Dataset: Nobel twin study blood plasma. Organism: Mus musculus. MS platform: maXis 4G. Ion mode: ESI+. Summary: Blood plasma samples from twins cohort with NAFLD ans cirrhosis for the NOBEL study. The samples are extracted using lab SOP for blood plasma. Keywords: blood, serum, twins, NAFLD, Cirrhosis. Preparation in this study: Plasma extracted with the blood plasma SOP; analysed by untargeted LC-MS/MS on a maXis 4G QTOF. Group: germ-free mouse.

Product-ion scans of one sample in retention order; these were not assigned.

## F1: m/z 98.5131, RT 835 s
97.0112 9
96.0109 72
88.0072 6
87.0311 4
87.0062 100
82.9972 2
78.0519 2
77.9992 12

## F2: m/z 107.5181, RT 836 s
105.0308 19
102.0254 7
97.0070 7
96.0084 4
95.0128 18
93.0211 100
90.9066 8
87.0065 17
84.0165 48
82.9809 6
77.0060 7
75.0095 6

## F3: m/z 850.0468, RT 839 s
850.0448 7
809.0023 12
807.9975 100
807.8629 4
730.3457 4
702.9367 4
675.9833 8
675.9072 4
671.6513 5
624.2837 4
563.9675 4
549.7659 4
451.9590 4
386.0272 5
359.9528 5
317.9429 4
311.8220 4
246.9219 9
245.9368 9
228.9129 7
227.9250 10
185.9487 5

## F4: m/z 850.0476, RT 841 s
809.9980 5
809.0116 34
808.0017 100
702.0442 6
700.4420 5
695.9938 6
693.9967 4
676.9840 5
672.7003 4
622.0183 6
550.7126 4
417.3132 5
368.9760 6
339.9431 4
330.8694 4
319.9350 5
255.9561 5
228.9131 5
227.9230 8
164.9679 5
155.9878 11
135.9732 8

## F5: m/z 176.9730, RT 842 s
167.0284 17
165.9801 13
158.9601 43
153.9456 9
152.0232 10
150.0226 9
149.0117 100
148.9779 10
141.9643 12
141.0036 12
131.0031 48
130.9838 12
128.9535 38
124.9782 10
122.0185 9
112.9894 25
98.9770 17
95.0931 11
88.9545 8
88.0149 9
86.9762 11
74.9763 13

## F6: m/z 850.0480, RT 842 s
850.0453 27
809.9991 5
809.0008 33
808.0026 100
706.0114 5
702.3347 6
675.9806 13
666.2520 6
586.3228 4
563.9749 12
523.9663 5
511.8231 5
489.7632 5
489.3438 5
443.2255 5
300.9360 4
256.9669 6
248.9107 4
245.9373 7
236.9522 4
231.1365 4
224.9238 5

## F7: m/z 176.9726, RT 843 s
176.9711 24
173.9735 11
173.0808 13
167.0249 28
164.0485 10
160.9009 15
159.9629 16
158.9619 47
150.0908 10
149.0171 35
147.0343 14
143.9317 13
141.0855 10
136.9299 10
131.0031 100
128.9532 43
125.0364 9
116.9787 11
112.9897 10
98.9766 10
91.0547 10
84.9617 10

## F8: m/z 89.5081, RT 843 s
88.0012 2
87.0850 5
87.0052 100
86.0025 3
82.9980 16
81.9420 3
79.0169 6
78.0603 2
77.9989 19

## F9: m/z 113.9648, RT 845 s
113.9644 100
111.0311 2
108.9600 8
108.0129 1
106.0134 2
100.9434 8
100.0234 2
97.9681 1
97.0698 2
91.9997 4
91.9624 1
91.0008 1
90.9484 24
90.0014 3
89.9220 1
87.9277 1
85.9481 2
83.0609 2
82.0081 1

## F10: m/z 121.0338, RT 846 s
116.9495 41
115.9983 36
115.9412 38
113.9650 50
111.9396 24
111.0106 46
108.0196 50
105.9384 26
103.9539 100
101.9479 37
97.9294 33
96.9952 26
96.0306 61
92.0723 43
88.9966 49

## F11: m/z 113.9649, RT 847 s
113.9642 100
112.0201 2
111.9701 1
108.9600 8
105.0102 1
104.0107 1
101.9997 2
100.9443 5
100.0298 2
96.9419 1
95.0863 1
91.9482 2
90.9486 18
88.0244 2
86.0613 1
83.0638 3
82.9810 1
80.9954 1

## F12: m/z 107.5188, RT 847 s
104.0396 31
102.0261 48
97.9548 17
95.0126 20
93.9274 26
93.0216 100
90.9511 19
89.9682 20
89.0036 25
88.9550 15
88.9321 16
87.0073 99
86.0073 87
84.9616 31
84.0159 37
79.0530 23
79.0018 44
77.0048 31
75.0102 32

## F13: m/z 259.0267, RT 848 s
257.2462 21
254.9608 16
224.9293 15
223.1962 16
223.0465 37
221.0326 15
212.9820 22
202.9963 15
199.8352 17
189.8768 18
184.9892 100
171.9934 15
171.0835 24
168.9766 38
166.9773 45
157.0332 21
150.9827 19
149.0152 59
132.0067 22
131.0006 86
128.9452 17
126.0513 16

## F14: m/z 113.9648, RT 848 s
113.9656 100
108.9580 4
103.0119 3
102.0096 3
101.9172 4
100.9465 5
100.9355 3
97.9726 2
90.9503 28
89.9624 2
89.0033 3
80.9955 3

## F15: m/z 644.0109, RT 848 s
644.0103 100
574.3457 16
555.0124 11
546.8911 9
538.7903 9
513.7767 12
507.3260 11
503.8011 9
498.3800 12
485.8442 10
459.1672 12
423.4946 14
378.2552 9
345.8926 11
320.8497 8
318.8230 10
284.3024 11
243.9791 8
237.9119 10
227.8949 10
212.1127 13
95.0514 10

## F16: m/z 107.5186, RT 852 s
97.0095 11
96.0101 44
93.9587 8
93.0208 100
90.9041 13
88.9370 14
87.0075 24
86.0107 20
84.0142 24
77.9987 11
77.0039 17
75.0130 26

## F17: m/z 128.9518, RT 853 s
128.9507 100
119.0159 18
118.9436 7
117.9986 15
117.0072 15
114.9742 5
112.0772 6
111.0460 10
105.0265 10
104.9999 12
101.0972 8
96.0303 11
95.0457 13
90.9475 8
88.9534 10
84.9571 5
82.9399 11

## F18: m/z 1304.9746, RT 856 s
1304.9706 60
1091.5796 11
1044.0389 11
891.4986 12
818.1926 9
770.1483 10
713.9629 8
703.9531 26
702.9915 9
701.9641 100
683.9742 24
682.9675 9
681.9622 10
666.9373 8
665.9338 10
663.9333 8
582.0175 40
557.9250 12
514.0753 10
398.8903 11
351.8776 19
287.9567 8

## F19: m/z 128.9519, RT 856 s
128.9507 100
119.0222 11
118.9422 7
117.0492 11
116.9552 10
111.0419 7
109.1014 12
106.0097 10
89.0638 17
88.9574 25

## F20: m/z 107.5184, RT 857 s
97.0108 11
93.0229 100
88.9314 30
87.0047 20
86.0073 23
84.0156 32
77.0002 9
75.0104 19

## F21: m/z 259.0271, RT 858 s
246.0486 14
240.0965 12
226.0089 19
223.0477 42
219.0010 20
207.0409 13
203.0262 13
192.0109 15
184.9923 27
174.0006 12
168.9699 11
167.0260 17
152.0616 19
150.9828 17
149.0129 37
143.0632 18
142.9802 14
131.0024 100
103.0843 14
83.0841 13
81.0696 16
75.0272 15

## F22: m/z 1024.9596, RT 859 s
1024.9611 100
1004.9420 26
1003.9320 21
1002.9818 14
1001.9431 96
985.9444 13
983.9499 18
977.6080 14
933.3027 15
922.0090 18
832.6116 14
810.3580 13
750.5696 14
737.0927 17
568.8931 12
534.8491 22
530.7504 12
508.1796 14
489.9327 13
354.9012 14
247.9387 12
232.9405 15

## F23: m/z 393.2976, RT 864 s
393.2977 100
368.2147 6
366.8136 5
362.9378 5
352.1882 6
349.9091 7
347.1869 5
339.8121 6
329.1786 15
327.1579 5
322.9333 7
311.9498 7
282.9486 5
263.9438 5
242.9001 6
226.9005 5
199.9491 5
191.9784 5
177.9922 7
152.9790 8
149.0237 5
122.9731 6

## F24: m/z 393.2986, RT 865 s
393.2977 100
387.9009 10
373.1756 8
361.8885 8
348.1960 10
347.1914 22
334.9461 8
322.9325 9
317.9499 10
306.9145 12
297.9941 14
263.9569 13
230.9917 8
211.0112 11
208.8867 8
196.8594 9
181.8565 10
158.9764 8
150.0289 11
149.0235 12
138.9939 11
113.1322 9

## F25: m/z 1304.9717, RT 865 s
1304.9819 54
711.9546 6
705.4043 9
704.9727 8
703.9598 48
702.9727 13
701.9607 100
685.9420 11
683.9501 9
681.9581 18
663.9468 11
602.0242 7
599.9891 7
583.0148 10
582.0204 33
561.9062 6
501.9022 7
349.8900 7
303.9274 6
210.9658 8
201.9938 6
158.9643 7

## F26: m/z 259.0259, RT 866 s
257.2464 15
239.9512 14
237.9099 14
236.0012 47
233.9336 14
223.0525 100
218.9947 20
215.0034 15
212.9028 14
204.9523 14
186.9953 25
184.9883 21
184.9427 15
182.9689 15
166.9798 31
161.9096 16
149.0142 36
142.9074 15
141.1557 16
136.9663 14
135.0320 15
130.9987 21

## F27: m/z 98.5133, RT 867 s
96.0103 50
93.0236 4
90.9502 5
88.0227 8
87.0058 100
80.9927 5
78.0005 11

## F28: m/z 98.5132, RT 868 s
96.0110 42
88.0235 6
87.0053 100
86.0080 13
80.0205 6
77.9989 10

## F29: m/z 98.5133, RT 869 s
96.0093 62
95.0312 12
87.0052 100
86.0360 7
86.0083 8
84.0036 6
80.9459 7
79.9515 9
78.0017 19

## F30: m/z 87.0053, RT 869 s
87.0036 100
77.0135 100

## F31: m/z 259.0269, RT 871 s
244.0562 15
240.0948 18
236.9511 15
223.0481 100
216.9102 20
214.9254 18
203.0035 35
202.9480 14
198.9361 20
186.9881 15
184.9904 72
182.9118 15
169.0143 14
166.9791 62
149.0132 21
145.1290 20
132.9650 13
131.0029 96
130.0583 13
115.9586 15
109.1063 22
84.9601 18

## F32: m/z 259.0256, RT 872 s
257.2446 16
253.8834 12
249.1007 16
223.0498 100
221.0094 12
219.9729 14
202.9677 13
186.9883 11
184.9924 13
180.9056 12
169.0166 24
168.9748 11
167.0004 12
166.9792 33
166.8708 13
154.9684 13
149.0115 31
131.0525 12
131.0029 33
125.0963 13
116.9620 17
75.0382 12

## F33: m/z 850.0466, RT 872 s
850.0458 15
808.9982 36
808.0007 100
794.6981 5
723.3006 4
675.9813 11
656.6998 4
635.8909 4
543.9614 5
474.4563 5
459.8995 6
450.1186 5
348.9732 5
317.9329 10
315.9760 4
267.9398 4
258.9672 4
247.9120 5
225.9301 5
219.8537 4
175.9877 4
83.0247 4

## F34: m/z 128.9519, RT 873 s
128.9511 100
112.9575 13
101.0418 13
98.0277 22
93.0196 26
88.9815 20
88.9330 14
83.0865 8
82.9342 18

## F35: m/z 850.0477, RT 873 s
850.0397 18
808.9976 26
808.8629 5
808.0059 100
727.2115 4
675.9786 9
656.7478 5
655.9728 5
622.7397 4
606.1721 5
565.0972 4
543.9577 5
522.9866 5
482.5905 5
431.9636 5
357.9530 4
342.9146 4
278.9689 4
248.9202 8
245.9309 7
228.9052 6
226.9118 4

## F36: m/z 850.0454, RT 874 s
850.0400 12
810.0151 7
809.0010 17
808.0004 100
676.9797 7
675.9878 10
655.9892 6
563.9509 3
487.7993 4
430.9721 3
414.2626 4
390.8712 3
359.9524 4
319.9359 6
246.9237 4
230.9233 4
227.9942 4
227.9297 4
215.9717 7
185.9510 5
175.9869 4
165.9444 4

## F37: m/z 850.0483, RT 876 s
850.0468 19
808.9896 15
808.0036 100
721.4973 5
694.0214 5
669.3157 5
655.9776 6
583.9642 4
466.8907 5
431.9527 6
389.9667 5
321.9545 5
291.3060 5
271.9290 4
248.9130 8
236.9624 6
232.9203 5
228.9125 4
214.9561 4
212.9184 4
161.0296 5
139.0429 4

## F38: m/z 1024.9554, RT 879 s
1024.9569 86
1004.9646 24
1003.9435 37
1001.9471 100
922.0096 15
887.9406 14
854.7679 20
803.9275 13
792.9427 14
789.9852 21
661.0557 14
621.6777 15
562.9343 20
507.2980 13
484.6626 12
407.8637 15
396.6547 13
388.8721 13
349.9433 13
321.9340 14
248.9333 15
206.0213 17

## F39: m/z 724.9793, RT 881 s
703.9653 46
702.9673 15
701.9622 100
683.9617 17
681.9568 26
639.9649 11
601.9205 11
582.0331 10
581.7446 10
575.7429 11
551.7311 10
542.0114 10
539.7318 11
440.9881 17
349.8666 9
303.8459 11
303.1910 10
290.9253 11
266.9261 9
263.9464 12
249.9343 9
121.9685 11

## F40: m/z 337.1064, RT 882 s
337.1046 100
318.2015 17
284.0723 17
275.0782 14
275.0463 16
263.0167 16
260.9902 15
251.9588 15
248.9090 17
238.0035 19
228.9536 14
207.9739 17
196.8770 15
192.9749 17
190.8732 16
184.9637 19
168.8614 16
164.9850 25
164.8892 14
163.9742 16
138.9286 16
135.0262 17

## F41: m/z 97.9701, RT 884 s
96.0119 12
87.0058 100
86.0094 11
82.9978 23
79.0208 16
77.9997 21

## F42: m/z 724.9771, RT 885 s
724.9799 46
703.9710 41
702.9672 30
701.9625 100
683.9529 29
681.9548 22
636.1675 12
602.0264 16
583.0225 15
579.7748 14
410.9077 16
394.9767 15
371.9848 16
368.9686 12
340.0498 16
331.3685 13
311.9808 13
284.9052 12
267.9280 12
254.9250 14
234.8938 13
104.0706 13

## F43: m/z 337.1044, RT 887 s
337.1037 100
329.0305 8
316.8889 10
282.9205 16
277.8877 22
264.0039 10
258.8836 8
255.8630 17
253.8783 10
247.0517 20
247.0107 8
230.8712 14
226.9039 10
214.8795 11
198.8855 9
169.0236 10
163.0723 13
151.0981 15
151.0086 11
85.0635 10
84.9598 12
83.0241 9

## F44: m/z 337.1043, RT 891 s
337.1053 100
320.2854 18
317.9253 14
314.0561 14
307.9595 21
301.0963 13
293.1443 15
275.8855 15
275.0997 16
271.9594 16
263.0068 13
204.9383 14
201.8570 16
200.9659 16
195.0642 13
187.0059 18
186.9030 13
182.9874 13
182.9515 14
169.0167 23
151.0129 16
123.9586 15

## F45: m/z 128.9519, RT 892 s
128.9538 100
125.0213 26
118.0179 23
113.0609 19
112.0735 29
103.0077 28
101.0576 20
97.9901 25
88.9586 16
87.9527 20
86.0190 20
83.0534 30
83.0213 20
82.0657 32

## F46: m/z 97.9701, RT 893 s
96.0649 10
96.0118 100
95.0107 6
87.0061 58
86.0069 18
79.9841 7
78.0014 11

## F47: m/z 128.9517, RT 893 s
128.9523 100
127.0157 14
117.9575 11
106.9456 14
106.0249 21
102.0950 18
97.9883 18
97.0435 14
88.9704 16
86.0180 14
85.0520 19
84.9581 8
83.9987 22
83.0875 18
